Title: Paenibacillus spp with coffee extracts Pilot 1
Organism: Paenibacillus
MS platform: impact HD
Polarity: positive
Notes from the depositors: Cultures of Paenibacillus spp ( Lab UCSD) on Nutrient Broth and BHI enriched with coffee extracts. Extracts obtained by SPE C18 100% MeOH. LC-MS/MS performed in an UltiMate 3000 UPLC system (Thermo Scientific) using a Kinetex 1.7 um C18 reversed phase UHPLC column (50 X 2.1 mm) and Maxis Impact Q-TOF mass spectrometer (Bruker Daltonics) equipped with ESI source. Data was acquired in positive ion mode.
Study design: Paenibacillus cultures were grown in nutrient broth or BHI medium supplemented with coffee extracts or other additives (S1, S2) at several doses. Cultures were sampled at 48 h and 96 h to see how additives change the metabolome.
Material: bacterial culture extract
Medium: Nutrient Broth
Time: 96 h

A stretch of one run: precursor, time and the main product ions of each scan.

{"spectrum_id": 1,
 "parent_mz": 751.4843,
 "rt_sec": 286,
 "mz": [751.484, 679.460, 680.465, 195.065, 681.466, 347.202, 329.192, 303.179, 357.142, 749.883, 749.467],
 "abundance": [100, 13, 6, 2, 2, 1, 1, 1, 1, 1, 1]}

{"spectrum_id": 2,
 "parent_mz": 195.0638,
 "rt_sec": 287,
 "mz": [138.035, 110.036, 195.064, 123.010, 83.020, 109.004, 139.039, 108.032, 154.042, 151.094, 69.002],
 "abundance": [100, 28, 26, 18, 9, 5, 4, 3, 2, 2, 2]}

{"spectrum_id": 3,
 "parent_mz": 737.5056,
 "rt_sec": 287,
 "mz": [737.506, 195.066, 735.452, 380.270],
 "abundance": [100, 1, 1, 1]}

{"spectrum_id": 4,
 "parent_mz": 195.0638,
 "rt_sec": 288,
 "mz": [138.035, 110.036, 195.064, 123.009, 83.020, 109.005, 139.038, 69.002, 98.022],
 "abundance": [100, 29, 27, 14, 7, 5, 4, 2, 2]}

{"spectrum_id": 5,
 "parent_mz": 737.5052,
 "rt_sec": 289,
 "mz": [737.505, 735.451, 380.266],
 "abundance": [100, 4, 1]}

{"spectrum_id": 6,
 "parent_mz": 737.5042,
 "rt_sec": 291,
 "mz": [737.504, 735.451, 129.071, 734.386, 266.760],
 "abundance": [100, 7, 1, 1, 1]}

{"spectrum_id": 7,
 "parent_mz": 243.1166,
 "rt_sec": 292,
 "mz": [98.938, 116.952, 134.965, 154.045, 152.977, 120.047, 124.054, 243.116, 150.083, 110.036, 107.026, 102.932, 139.970],
 "abundance": [100, 35, 20, 15, 8, 8, 5, 5, 3, 3, 3, 3, 3]}

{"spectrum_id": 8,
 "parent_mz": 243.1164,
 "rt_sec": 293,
 "mz": [98.938, 116.952, 152.977, 154.047, 120.047, 134.967, 70.024, 124.054, 98.022, 199.098, 137.039, 91.015, 153.037, 172.086, 102.934, 100.934],
 "abundance": [100, 33, 10, 10, 10, 10, 5, 5, 4, 4, 3, 3, 3, 3, 3, 3]}

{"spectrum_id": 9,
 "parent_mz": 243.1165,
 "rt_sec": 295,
 "mz": [98.938, 116.952, 134.963, 154.046, 120.047, 243.114, 152.978, 124.054, 153.036, 98.023, 70.022, 120.945, 172.084, 103.016, 71.910, 199.097, 111.996],
 "abundance": [100, 40, 14, 12, 11, 6, 6, 5, 5, 5, 3, 3, 3, 3, 3, 3, 3]}

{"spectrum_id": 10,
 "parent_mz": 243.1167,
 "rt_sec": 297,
 "mz": [98.938, 116.952, 134.965, 120.048, 154.046, 157.984, 152.976, 194.996, 98.023, 124.054],
 "abundance": [100, 35, 22, 10, 9, 5, 4, 4, 4, 3]}

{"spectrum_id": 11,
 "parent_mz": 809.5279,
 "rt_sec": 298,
 "mz": [809.526, 737.508, 738.509, 739.515, 807.448, 644.023],
 "abundance": [100, 7, 3, 2, 2, 1]}

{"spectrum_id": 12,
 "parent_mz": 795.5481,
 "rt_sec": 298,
 "mz": [795.548, 793.496, 315.179],
 "abundance": [100, 2, 1]}

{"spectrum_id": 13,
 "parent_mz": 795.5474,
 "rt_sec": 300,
 "mz": [795.548, 793.493, 315.182, 327.174, 195.063, 793.978, 345.185],
 "abundance": [100, 4, 1, 1, 1, 1, 1]}

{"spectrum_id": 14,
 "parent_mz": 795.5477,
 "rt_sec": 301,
 "mz": [795.547, 793.499, 371.158, 793.952],
 "abundance": [100, 5, 1, 1]}

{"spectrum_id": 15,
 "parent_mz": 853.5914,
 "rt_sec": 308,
 "mz": [853.592, 851.540, 228.964, 195.066],
 "abundance": [100, 1, 1, 1]}

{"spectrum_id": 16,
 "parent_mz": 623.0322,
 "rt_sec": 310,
 "mz": [540.004, 623.032, 477.984, 558.015, 393.962, 475.989, 455.982, 413.969, 415.966, 331.941, 351.949, 541.007, 289.930, 457.978, 333.937, 291.924, 290.912, 269.921, 395.956, 373.954, 329.946, 125.959, 287.931, 353.944, 349.953, 391.968, 247.914, 311.935, 494.001, 478.980],
 "abundance": [100, 79, 41, 35, 29, 27, 23, 17, 16, 15, 12, 9, 8, 7, 6, 6, 6, 5, 5, 5, 5, 4, 4, 4, 4, 4, 4, 4, 3, 3]}

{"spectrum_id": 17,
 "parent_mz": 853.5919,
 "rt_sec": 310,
 "mz": [853.591, 851.539, 644.019],
 "abundance": [100, 3, 1]}

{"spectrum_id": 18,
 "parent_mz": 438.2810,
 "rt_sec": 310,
 "mz": [438.281, 320.246, 222.945, 169.069, 104.955, 129.071, 315.177, 321.251, 195.065, 211.124],
 "abundance": [100, 8, 4, 3, 3, 3, 2, 2, 2, 2]}

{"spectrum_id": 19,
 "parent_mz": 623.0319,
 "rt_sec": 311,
 "mz": [540.003, 623.032, 477.984, 558.015, 393.962, 455.982, 475.988, 413.969, 415.965, 331.941, 541.005, 351.948, 289.928, 457.978, 269.921, 333.936, 353.944, 373.955, 291.924, 478.980, 311.933, 352.933, 290.913, 287.931, 329.949, 395.959, 125.959, 349.955, 309.938, 391.967],
 "abundance": [100, 71, 40, 35, 25, 21, 20, 16, 15, 13, 9, 8, 7, 6, 6, 5, 5, 4, 4, 4, 4, 4, 4, 4, 4, 4, 4, 3, 3, 3]}

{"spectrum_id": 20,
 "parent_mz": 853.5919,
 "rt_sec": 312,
 "mz": [853.591, 851.538, 228.963],
 "abundance": [100, 2, 1]}

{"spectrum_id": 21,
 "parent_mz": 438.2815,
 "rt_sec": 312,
 "mz": [438.280, 320.241, 222.946, 155.055, 104.956, 356.219],
 "abundance": [100, 7, 5, 4, 3, 3]}

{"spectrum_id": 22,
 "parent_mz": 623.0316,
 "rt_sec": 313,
 "mz": [540.003, 623.032, 477.984, 558.014, 393.962, 475.988, 455.982, 415.966, 331.941, 413.969, 541.005, 351.947, 289.928, 457.978, 290.912, 395.959, 373.955, 329.944, 287.934, 353.946, 125.958, 333.938, 291.924, 269.920, 352.932, 478.986, 309.939, 311.932, 391.966, 349.954],
 "abundance": [100, 80, 40, 37, 26, 26, 23, 18, 17, 16, 11, 9, 7, 7, 6, 6, 6, 6, 5, 5, 5, 5, 5, 4, 4, 4, 4, 4, 4, 4]}

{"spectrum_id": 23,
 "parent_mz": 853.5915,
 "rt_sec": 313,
 "mz": [853.591, 851.547, 104.955, 186.971],
 "abundance": [100, 5, 1, 1]}

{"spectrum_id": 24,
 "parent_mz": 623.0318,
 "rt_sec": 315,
 "mz": [540.003, 623.032, 477.984, 558.014, 393.962, 475.990, 455.981, 413.970, 415.964, 331.943, 541.007, 351.950, 457.979, 289.929, 291.923, 287.932, 269.918, 353.945, 329.943, 395.958, 373.955, 391.967, 125.959, 411.975, 290.912, 311.934, 621.393, 478.986, 371.958, 245.919, 247.915, 333.939, 352.934, 274.917, 204.951, 267.924],
 "abundance": [100, 81, 44, 35, 29, 28, 23, 18, 17, 13, 10, 10, 8, 8, 6, 6, 6, 5, 5, 5, 5, 5, 5, 4, 4, 4, 4, 4, 4, 4, 4, 4, 4, 4, 4, 3]}

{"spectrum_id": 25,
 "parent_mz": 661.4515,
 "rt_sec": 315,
 "mz": [661.451, 657.914, 658.417, 619.399, 128.920, 658.359, 658.912, 331.203, 620.407, 195.067, 228.959],
 "abundance": [100, 2, 1, 1, 1, 1, 1, 1, 1, 1, 1]}

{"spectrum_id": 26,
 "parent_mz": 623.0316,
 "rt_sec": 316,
 "mz": [540.003, 623.032, 477.986, 558.014, 393.962, 455.982, 475.989, 413.971, 331.942, 415.965, 351.949, 541.005, 289.928, 457.978, 291.924, 290.911, 353.943, 287.931, 125.959, 269.921, 395.959, 311.935, 333.937, 373.956, 349.952, 292.909, 329.946, 309.940, 391.966, 247.915, 274.916],
 "abundance": [100, 75, 36, 30, 24, 21, 21, 13, 13, 13, 8, 8, 8, 7, 5, 5, 5, 5, 4, 4, 4, 4, 4, 4, 4, 4, 3, 3, 3, 3, 3]}

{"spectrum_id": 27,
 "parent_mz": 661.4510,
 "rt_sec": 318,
 "mz": [661.451, 619.402, 264.938, 657.911, 254.961, 495.258, 128.918, 188.950],
 "abundance": [100, 2, 1, 1, 1, 1, 1, 1]}

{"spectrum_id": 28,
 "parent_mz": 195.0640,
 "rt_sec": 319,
 "mz": [138.036, 110.036, 195.064, 123.009, 83.021, 109.004, 139.038, 154.045, 98.023],
 "abundance": [100, 27, 22, 16, 7, 5, 4, 2, 2]}

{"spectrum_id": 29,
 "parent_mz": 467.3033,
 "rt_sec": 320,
 "mz": [467.303, 222.947, 304.956, 385.170, 224.919, 186.972, 301.127, 104.956, 306.930],
 "abundance": [100, 3, 2, 2, 2, 2, 1, 1, 1]}

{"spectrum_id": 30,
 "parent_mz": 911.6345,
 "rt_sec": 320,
 "mz": [911.634, 909.580],
 "abundance": [100, 2]}

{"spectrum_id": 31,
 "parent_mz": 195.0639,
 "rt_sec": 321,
 "mz": [138.035, 110.036, 195.063, 123.010, 83.020, 109.005, 139.038, 154.044, 69.000, 111.020],
 "abundance": [100, 28, 22, 19, 9, 4, 3, 3, 3, 2]}

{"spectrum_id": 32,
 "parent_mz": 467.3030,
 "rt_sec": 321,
 "mz": [467.302, 222.944, 385.172, 172.952, 304.955, 447.294, 224.917, 186.969],
 "abundance": [100, 3, 2, 1, 1, 1, 1, 1]}

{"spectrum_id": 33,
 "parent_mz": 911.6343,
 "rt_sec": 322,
 "mz": [911.634, 909.583, 168.039],
 "abundance": [100, 3, 1]}

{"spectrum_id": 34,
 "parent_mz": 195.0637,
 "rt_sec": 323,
 "mz": [138.035, 110.036, 195.064, 123.010, 83.020, 139.037, 109.005, 98.021, 154.044, 111.022],
 "abundance": [100, 31, 20, 18, 8, 5, 4, 4, 2, 2]}

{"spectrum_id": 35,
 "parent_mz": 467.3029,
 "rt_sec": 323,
 "mz": [467.303, 104.955, 222.943, 176.039, 304.956],
 "abundance": [100, 4, 3, 2, 2]}

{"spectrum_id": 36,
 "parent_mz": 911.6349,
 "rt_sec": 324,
 "mz": [911.631, 909.608, 195.066],
 "abundance": [100, 2, 1]}

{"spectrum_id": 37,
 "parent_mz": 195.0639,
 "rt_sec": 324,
 "mz": [138.035, 195.064, 110.036, 123.010, 83.020, 109.004, 139.036, 154.043, 70.022, 98.022],
 "abundance": [100, 22, 20, 15, 7, 4, 3, 2, 2, 2]}

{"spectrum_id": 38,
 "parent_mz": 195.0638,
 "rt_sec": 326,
 "mz": [138.035, 195.064, 110.036, 123.010, 83.020, 109.004, 139.039, 154.045, 69.001],
 "abundance": [100, 22, 22, 14, 8, 7, 4, 3, 3]}

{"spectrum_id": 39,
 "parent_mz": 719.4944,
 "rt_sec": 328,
 "mz": [719.494, 228.964, 678.443, 677.449, 194.977, 128.920, 306.931, 716.953, 717.450],
 "abundance": [100, 2, 1, 1, 1, 1, 1, 1, 1]}

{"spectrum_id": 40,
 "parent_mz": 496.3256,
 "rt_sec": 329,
 "mz": [496.325, 441.210, 186.970, 195.067, 343.210, 313.185, 172.953],
 "abundance": [100, 2, 2, 1, 1, 1, 1]}
